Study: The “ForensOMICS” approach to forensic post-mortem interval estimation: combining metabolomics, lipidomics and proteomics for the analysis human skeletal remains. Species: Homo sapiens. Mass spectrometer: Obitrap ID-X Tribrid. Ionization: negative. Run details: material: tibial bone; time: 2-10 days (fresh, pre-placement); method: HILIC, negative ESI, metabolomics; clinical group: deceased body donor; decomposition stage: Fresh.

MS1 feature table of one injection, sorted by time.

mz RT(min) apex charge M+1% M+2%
406.305 8.12 3.2e4 - - -
929.681 8.13 1.5e5 - - -
1041.717 8.13 1.2e5 - - -
1012.767 8.13 3.4e4 - - -
1045.714 8.14 1.3e5 - - -
384.933 8.14 1.3e5 - - -
903.651 8.14 8.3e4 - - -
1025.744 8.14 5.1e4 - - -
931.679 8.14 4.9e4 - - -
905.631 8.14 4.4e4 - - -
436.875 8.14 4.2e4 - - -
1075.679 8.14 3.7e4 - - -
755.351 8.14 3.5e4 - - -
968.689 8.14 3.4e4 - - -
613.514 8.15 1.5e5 1 39 -
710.501 8.15 1.5e5 1 62 -
582.878 8.15 7.6e4 - - -
1016.701 8.15 7.2e4 - - -
911.581 8.15 5.2e4 - - -
1039.736 8.15 5.1e4 - - -
827.637 8.15 4.7e4 - - -
1074.749 8.15 4.4e4 - - -
700.444 8.15 4.1e4 - - -
850.606 8.15 3.8e4 - - -
1033.789 8.15 3.7e4 - - -
424.909 8.15 3.7e4 - - -
905.564 8.15 3.6e4 - - -
844.413 8.15 3.6e4 - - -
712.836 8.15 3.5e4 - - -
824.624 8.15 3.5e4 - - -
514.891 8.16 1.4e5 - - -
664.511 8.16 6.3e4 - - -
757.559 8.16 5.3e4 - - -
1107.881 8.16 3.3e4 - - -
494.359 8.17 1.7e5 - - -
942.713 8.17 1.2e5 - - -
1007.694 8.17 8.6e4 - - -
970.746 8.17 8.3e4 - - -
1037.719 8.17 4.3e4 - - -
866.594 8.17 4.0e4 - - -
951.584 8.17 3.4e4 - - -
996.772 8.18 4.6e4 - - -
831.561 8.18 4.5e4 - - -
650.866 8.18 3.8e4 - - -
926.700 8.18 3.3e4 - - -
985.693 8.19 1.1e5 1 76 -
508.874 8.19 9.0e4 - - -
827.580 8.19 6.3e4 1 72 -
864.659 8.19 5.2e4 - - -
854.600 8.19 5.1e4 - - -
610.539 8.19 4.8e4 - - -
626.534 8.19 3.7e4 - - -
751.407 8.19 3.5e4 - - -
1046.717 8.20 1.0e5 - - -
769.580 8.20 9.4e4 1 52 -
1014.727 8.20 6.4e4 - - -
1028.707 8.20 6.4e4 - - -
791.562 8.20 4.6e4 - - -
439.282 8.20 3.9e4 - - -
584.524 8.21 1.5e5 1 37 -
783.561 8.21 8.3e4 1 43 -
576.861 8.21 6.9e4 - - -
1079.704 8.21 4.7e4 1 76 -
951.667 8.22 8.9e4 - - -
978.729 8.22 7.9e4 - - -
917.707 8.22 7.5e4 1 61 -
916.654 8.22 6.3e4 - - -
717.566 8.22 3.5e4 - - -
1196.952 8.22 3.5e4 - - -
609.344 8.23 9.7e4 1 62 -
726.542 8.23 5.0e4 - - -
1081.865 8.23 4.5e4 1 85 -
681.505 8.23 4.1e4 - - -
377.299 8.23 3.7e4 - - -
868.656 8.23 3.4e4 - - -
947.534 8.23 3.3e4 - - -
880.551 8.23 3.2e4 - - -
875.621 8.24 1.3e5 1 66 -
874.573 8.24 1.2e5 1 42 -
873.565 8.24 1.1e5 - - -
622.539 8.24 5.1e4 - - -
935.534 8.24 3.8e4 - - -
411.268 8.24 3.2e4 - - -
1014.709 8.25 1.1e5 - - -
785.567 8.25 1.1e5 1 38 35
795.558 8.25 1.0e5 1 59 -
773.567 8.25 7.3e4 - - -
941.667 8.25 5.8e4 1 82 -
853.598 8.25 5.5e4 - - -
855.612 8.25 5.3e4 - - -
867.547 8.25 5.1e4 1 60 -
1069.865 8.25 4.8e4 1 76 -
1025.740 8.25 4.2e4 - - -
631.345 8.25 3.2e4 - - -
817.645 8.26 9.8e4 - - -
915.651 8.26 9.1e4 - - -
885.564 8.26 8.3e4 - - -
1183.948 8.26 6.5e4 1 83 -
1036.724 8.26 6.4e4 - - -
896.649 8.26 4.5e4 - - -
